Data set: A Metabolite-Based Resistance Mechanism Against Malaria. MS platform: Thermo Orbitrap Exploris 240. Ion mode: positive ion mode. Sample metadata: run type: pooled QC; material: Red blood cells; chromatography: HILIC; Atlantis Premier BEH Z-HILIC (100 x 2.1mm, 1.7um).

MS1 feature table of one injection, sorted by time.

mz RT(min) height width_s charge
341.098 5.55 5.5e4 17 -
192.039 5.55 5.0e4 20 -
795.550 5.55 4.0e4 8 -
265.056 5.55 3.9e4 14 -
132.105 5.56 3.5e5 13 -
132.108 5.56 7.2e4 8 -
257.007 5.56 6.9e4 13 -
144.088 5.56 5.8e4 9 -
196.133 5.56 4.7e4 32 -
139.115 5.56 4.3e4 6 -
87.093 5.56 3.7e4 18 -
132.099 5.58 3.9e5 11 -
116.082 5.58 1.0e5 11 -
175.086 5.58 9.4e4 14 -
132.095 5.58 6.9e4 16 -
281.029 5.58 5.1e4 13 -
298.033 5.58 4.6e4 11 -
319.036 5.58 4.0e4 12 -
745.275 5.58 3.7e4 19 -
145.099 5.59 2.7e5 12 -
234.027 5.59 1.1e5 20 -
275.053 5.59 8.6e4 19 -
368.219 5.59 7.1e4 43 -
357.072 5.59 4.2e4 17 -
747.270 5.61 4.9e5 20 1
138.116 5.61 2.2e5 16 -
235.025 5.61 7.0e4 15 -
272.980 5.61 6.8e4 15 -
244.092 5.61 6.4e4 13 -
267.118 5.61 5.6e4 22 -
244.079 5.61 4.5e4 13 -
447.202 5.61 3.9e4 11 -
408.106 5.61 3.9e4 9 -
236.022 5.61 3.7e4 17 -
79.021 5.62 3.3e5 9 -
69.070 5.62 2.1e5 8 -
133.099 5.62 1.7e5 5 -
461.358 5.62 1.7e5 22 1
144.110 5.62 9.3e4 9 -
144.078 5.62 8.5e4 12 -
266.108 5.62 7.6e4 11 -
259.176 5.62 6.4e4 12 -
268.111 5.62 6.2e4 21 -
173.128 5.62 6.2e4 10 -
204.086 5.62 6.1e4 23 -
276.051 5.62 5.9e4 13 -
138.122 5.62 5.9e4 12 -
451.208 5.62 5.6e4 16 -
222.089 5.62 5.0e4 9 -
527.249 5.62 4.9e4 13 -
91.107 5.62 3.8e4 6 -
277.049 5.62 3.8e4 19 -
279.134 5.64 3.4e5 13 1
122.071 5.64 2.8e5 24 -
130.086 5.64 1.6e5 18 -
319.116 5.64 1.2e5 17 -
794.547 5.64 9.0e4 6 -
266.110 5.64 7.3e4 16 -
80.049 5.64 7.1e4 25 -
321.111 5.64 6.5e4 11 -
320.113 5.64 5.3e4 8 -
265.165 5.64 4.3e4 10 -
326.133 5.64 3.9e4 6 -
144.108 5.65 1.9e5 15 -
144.093 5.65 1.1e5 17 -
144.125 5.65 9.5e4 11 -
132.107 5.65 9.1e4 13 -
447.255 5.65 8.5e4 7 -
260.053 5.65 6.4e4 9 -
309.178 5.65 5.4e4 15 -
317.089 5.65 3.9e4 11 -
132.106 5.67 2.0e5 13 -
759.270 5.67 1.3e5 17 -
184.056 5.67 1.0e5 10 -
319.222 5.67 7.4e4 19 -
266.119 5.67 7.0e4 23 -
275.196 5.67 4.1e4 13 -
483.408 5.67 4.1e4 38 -
309.118 5.68 1.2e5 10 -
308.122 5.68 3.9e4 7 -
166.084 5.70 3.5e5 13 1
267.127 5.70 7.3e4 7 -
314.057 5.70 6.5e4 10 -
325.152 5.70 5.2e4 12 -
122.069 5.70 4.5e4 18 -
122.081 5.70 4.1e4 14 -
144.079 5.72 9.6e4 11 -
84.080 5.72 7.3e4 8 -
760.273 5.72 6.3e4 18 -
144.118 5.72 4.4e4 15 -
144.084 5.72 4.2e4 17 -
203.150 5.72 3.7e4 17 -
144.126 5.73 9.2e4 6 -
144.112 5.75 7.9e4 10 -
176.122 5.75 5.7e4 6 -
329.207 5.76 1.9e5 9 1
190.143 5.76 1.5e5 13 -
176.133 5.76 5.7e4 3 -
84.081 5.76 4.7e4 7 -
195.123 5.78 3.9e5 107 -
111.091 5.78 3.0e5 43 -
194.117 5.78 2.7e5 12 -
145.099 5.79 1.6e5 6 -
360.198 5.81 1.6e5 7 1
374.301 5.81 8.9e4 10 1
178.086 5.81 8.3e4 14 -
195.091 5.81 4.5e4 58 -
388.316 5.81 3.8e4 13 -
277.104 5.82 1.4e5 37 -
233.078 5.82 8.6e4 63 -
76.076 5.82 6.6e4 16 -
158.084 5.82 4.5e4 7 -
184.985 5.84 3.1e5 100 -
159.091 5.84 1.3e5 12 1
72.081 5.84 1.2e5 22 -
274.122 5.84 1.1e5 22 -
265.035 5.84 4.4e4 13 -
156.042 5.85 4.7e5 4 -
119.083 5.85 1.1e5 4 -
111.091 5.87 3.8e5 6 -
184.133 5.89 1.8e5 4 -
226.143 5.89 7.2e4 13 -
339.146 5.89 6.5e4 20 -
374.214 5.89 5.2e4 8 -
307.022 5.89 4.9e4 11 -
261.181 5.90 1.8e5 11 -
520.251 5.90 7.6e4 11 -
308.020 5.90 5.3e4 14 -
636.334 5.90 5.3e4 13 -
190.089 5.90 4.9e4 13 -
111.092 5.92 3.6e5 3 -
118.082 5.92 2.8e5 8 -
361.219 5.92 1.3e5 18 -
356.115 5.92 1.2e5 20 1
118.079 5.92 8.8e4 18 -
433.240 5.93 6.8e4 14 -
164.128 5.95 2.3e5 6 -
88.075 5.95 1.5e5 146 -
455.222 5.95 7.2e4 14 1
733.254 5.95 6.7e4 18 -
300.138 5.95 4.0e4 15 -
230.186 5.96 3.7e4 19 -
338.143 5.99 4.8e5 19 -
229.147 5.99 6.5e4 14 -
230.151 5.99 5.2e4 20 -
196.126 5.99 5.1e4 25 -
171.076 5.99 4.0e4 16 -
119.083 6.01 4.5e5 17 -
317.158 6.01 4.5e4 15 -
355.140 6.01 4.0e4 7 -
146.092 6.03 1.6e5 15 -
120.093 6.03 1.5e5 15 -
118.093 6.03 1.4e5 8 -
299.135 6.04 2.2e5 16 -
355.120 6.04 1.9e5 20 1
273.121 6.04 1.2e5 7 -
72.081 6.04 8.6e4 6 -
471.196 6.04 7.3e4 12 -
373.078 6.04 5.5e4 11 -
372.081 6.04 4.6e4 8 -
326.253 6.04 3.8e4 21 -
79.021 6.06 2.4e5 70 -
346.233 6.06 1.6e5 14 1
257.147 6.06 1.4e5 12 -
84.080 6.06 3.7e4 12 -
184.985 6.07 4.4e5 17 -
140.068 6.07 2.5e5 19 -
166.086 6.07 8.6e4 8 -
151.035 6.07 3.8e4 48 -
305.207 6.09 8.1e4 9 -
119.086 6.09 5.7e4 12 -
118.091 6.10 2.0e5 7 -
118.079 6.10 1.9e5 7 -
184.090 6.10 1.8e5 12 -
358.233 6.10 1.4e5 8 1
118.120 6.10 6.1e4 10 -
241.145 6.12 5.1e4 15 -
215.139 6.13 6.4e4 8 -
194.117 6.15 4.1e5 22 -
130.159 6.15 3.1e5 26 -
188.121 6.15 8.6e4 8 -
190.107 6.15 6.9e4 9 -
383.138 6.16 4.1e5 12 1
171.149 6.16 2.8e5 13 -
113.107 6.16 1.8e5 32 -
188.133 6.16 1.4e5 8 -
185.989 6.16 4.6e4 12 -
177.131 6.18 4.1e5 5 -
160.097 6.18 4.5e4 9 -
224.128 6.18 3.9e4 7 -
60.055 6.20 3.7e5 6 -
208.100 6.20 5.7e4 6 -
193.020 6.21 1.7e5 8 -
162.076 6.21 9.2e4 9 -
61.053 6.21 5.2e4 9 -
442.186 6.21 4.1e4 6 -
176.120 6.21 3.7e4 10 -
194.117 6.23 3.8e5 6 -
170.117 6.23 2.3e5 11 1
88.075 6.23 1.9e5 7 -
188.132 6.23 1.2e5 8 -
389.312 6.23 1.1e5 9 1
208.100 6.23 7.3e4 7 -
362.040 6.23 4.9e4 7 -
361.042 6.23 4.7e4 7 -
133.032 6.24 2.9e5 9 1
146.165 6.24 1.8e5 13 1
104.053 6.24 1.5e5 12 -
138.048 6.24 1.3e5 11 -
158.068 6.24 9.3e4 12 -
155.069 6.24 8.5e4 9 -
614.271 6.24 7.8e4 12 1
109.063 6.24 7.5e4 10 -
203.223 6.24 6.2e4 12 -
227.117 6.24 5.3e4 7 -
355.029 6.24 4.6e4 10 -
356.026 6.24 4.1e4 9 -
151.057 6.24 3.9e4 10 -
254.175 6.24 3.8e4 9 -
60.056 6.26 4.4e5 6 1
190.143 6.26 2.2e5 10 1
278.116 6.26 1.1e5 10 1
258.127 6.26 7.6e4 9 -
176.122 6.26 6.2e4 8 -
89.107 6.26 4.2e4 12 -
155.075 6.26 3.7e4 8 -
72.081 6.27 1.5e5 12 -
202.143 6.27 9.0e4 18 -
241.146 6.27 6.6e4 11 -
251.983 6.27 6.0e4 14 -
162.112 6.27 3.8e4 15 -
241.147 6.29 8.1e4 22 -
276.155 6.29 7.7e4 22 1
172.094 6.29 7.5e4 11 -
166.086 6.29 6.1e4 51 -
170.092 6.29 3.7e4 11 -
83.060 6.30 2.4e5 85 -
171.149 6.30 2.2e5 9 -
76.039 6.30 1.6e5 29 -
182.190 6.30 4.2e4 17 -
177.125 6.30 3.9e4 9 -
145.133 6.32 7.8e4 11 -
388.316 6.32 6.3e4 40 -
174.112 6.35 1.2e5 12 -
146.113 6.35 1.1e5 5 -
146.113 6.36 2.9e5 7 -
146.111 6.36 6.8e4 8 -
279.093 6.36 5.3e4 24 -
203.139 6.36 4.7e4 13 -
73.076 6.36 4.3e4 52 -
146.980 6.36 3.8e4 25 -
139.058 6.38 1.3e5 12 -
145.108 6.40 5.5e4 11 -
251.069 6.41 3.9e5 14 1
476.250 6.41 1.2e5 7 1
87.044 6.41 1.0e5 9 -
146.123 6.43 8.5e4 8 -
174.956 6.43 4.2e4 24 -
364.342 6.44 6.1e4 27 -
146.094 6.44 5.2e4 8 -
185.988 6.44 4.8e4 13 -
132.102 6.46 4.3e5 3 -
186.112 6.46 2.0e5 5 -
146.126 6.46 4.5e4 7 -
223.031 6.47 4.2e5 12 1
214.143 6.47 1.0e5 19 -
130.159 6.50 4.5e5 30 -
186.112 6.55 4.8e5 8 1
72.081 6.55 1.5e5 10 -
90.091 6.58 1.4e5 67 -
117.102 6.60 4.0e4 37 -
115.086 6.61 6.1e4 30 -
118.122 6.61 3.9e4 44 -
232.110 6.63 1.9e5 9 1
97.076 6.63 9.9e4 100 -
240.180 6.64 8.8e4 29 -
113.107 6.66 2.5e5 34 -
374.301 6.66 1.2e5 42 -
241.147 6.66 8.7e4 18 -
233.149 6.66 4.0e4 8 -
272.233 6.66 3.8e4 28 -
241.147 6.67 1.0e5 32 -
158.117 6.67 8.2e4 12 -
116.107 6.67 4.1e4 26 -
130.159 6.69 4.2e5 5 -
494.811 6.69 2.9e5 4 -
115.123 6.69 1.5e5 27 1
375.321 6.69 9.5e4 18 1
176.122 6.69 5.7e4 7 -
259.123 6.69 4.1e4 29 -
651.145 6.70 1.8e5 3 1
393.339 6.70 9.6e4 6 -
273.138 6.70 7.9e4 44 1
285.908 6.70 5.7e4 5 -
287.154 6.70 5.2e4 24 -
284.910 6.70 4.8e4 6 -
151.096 6.72 7.0e4 91 -
168.113 6.72 5.3e4 10 -
278.117 6.74 2.7e5 9 1
100.112 6.74 1.5e5 86 -
273.999 6.74 6.6e4 7 -
346.197 6.74 6.3e4 6 -
168.069 6.75 1.2e5 36 -
708.510 6.75 5.8e4 13 1
174.013 6.75 5.4e4 5 -
217.154 6.75 5.2e4 8 -
189.987 6.75 5.2e4 6 -
212.106 6.75 4.6e4 24 -
161.100 6.78 2.6e5 3 -
148.097 6.80 9.4e4 12 -
175.954 6.80 5.7e4 20 -
132.102 6.81 4.0e5 7 -
88.075 6.83 3.3e5 31 -
202.053 6.83 3.1e5 9 1
167.013 6.83 6.2e4 61 -
141.993 6.83 4.1e4 52 -
588.211 6.84 8.1e4 14 1
182.117 6.84 6.8e4 12 -
368.219 6.84 4.6e4 18 -
210.110 6.84 4.2e4 10 -
274.036 6.86 6.3e4 8 -
258.965 6.86 6.1e4 9 -
284.017 6.86 6.0e4 10 -
185.988 6.86 5.1e4 15 -
303.085 6.86 5.0e4 7 -
216.981 6.86 4.7e4 16 -
310.062 6.86 4.5e4 10 -
84.081 6.87 2.3e5 11 -
276.155 6.87 1.9e5 15 1
64.016 6.87 1.6e5 27 -
122.099 6.87 1.2e5 8 -
242.991 6.87 1.2e5 8 -
104.070 6.87 1.2e5 15 -
261.038 6.87 1.1e5 10 -
101.060 6.87 1.1e5 6 -
100.076 6.87 9.2e4 9 -
291.085 6.87 7.1e4 6 -
680.479 6.87 6.9e4 32 1
119.083 6.87 6.8e4 9 -
345.109 6.87 6.5e4 7 -
221.009 6.87 5.9e4 10 -
222.007 6.87 4.6e4 9 -
313.067 6.87 4.2e4 8 -
132.102 6.89 3.7e5 17 -
160.100 6.89 3.1e5 8 -
144.957 6.89 1.8e5 50 -
220.011 6.89 1.2e5 10 -
200.121 6.89 9.7e4 13 -
447.342 6.89 7.1e4 13 1
733.255 6.89 7.1e4 10 1
328.139 6.89 5.5e4 13 -
233.009 6.89 5.5e4 10 -
433.161 6.89 5.3e4 6 -
421.161 6.89 5.2e4 8 -
443.143 6.89 5.0e4 6 -
125.986 6.89 4.9e4 77 -
455.143 6.89 4.9e4 6 -
263.033 6.89 4.7e4 10 -
262.036 6.89 4.4e4 9 -
745.255 6.89 4.4e4 9 1
304.082 6.89 4.3e4 8 -
192.976 6.89 4.3e4 27 -
203.223 6.90 1.1e5 16 -
174.050 6.90 6.6e4 6 -
162.050 6.90 3.7e4 8 -
254.991 6.90 3.7e4 7 -
244.111 6.92 4.7e5 15 1
230.113 6.92 1.5e5 10 -
707.490 6.94 5.9e4 25 1
162.967 6.94 5.6e4 70 -
143.959 6.94 4.5e4 89 -
88.076 6.95 3.9e5 12 -
144.982 6.95 7.4e4 19 -
219.145 6.95 4.0e4 7 -
194.117 6.97 4.3e5 10 -
204.134 6.97 3.4e5 6 1
121.087 6.97 2.3e5 3 -
204.123 6.97 1.4e5 18 -
221.092 6.97 1.1e5 12 -
242.151 6.97 9.9e4 90 -
241.095 6.97 7.7e4 7 -
375.321 6.97 7.1e4 8 -
204.103 6.97 6.2e4 6 -
362.228 6.97 5.4e4 6 -
194.138 6.98 4.7e5 6 1
218.150 6.98 2.7e5 7 -
200.128 6.98 2.6e5 5 -
70.065 6.98 2.6e5 3 -
76.039 6.98 1.5e5 33 -
113.107 7.00 2.6e5 22 -
185.128 7.00 1.2e5 7 -
225.121 7.01 1.2e5 7 -
241.162 7.01 9.7e4 62 -
388.317 7.01 6.1e4 8 -
106.086 7.03 1.5e5 12 -
174.116 7.04 7.5e4 10 -
175.144 7.06 4.2e5 9 1
294.154 7.06 1.0e5 14 -
175.144 7.07 4.1e5 8 1
237.087 7.07 1.2e5 10 1
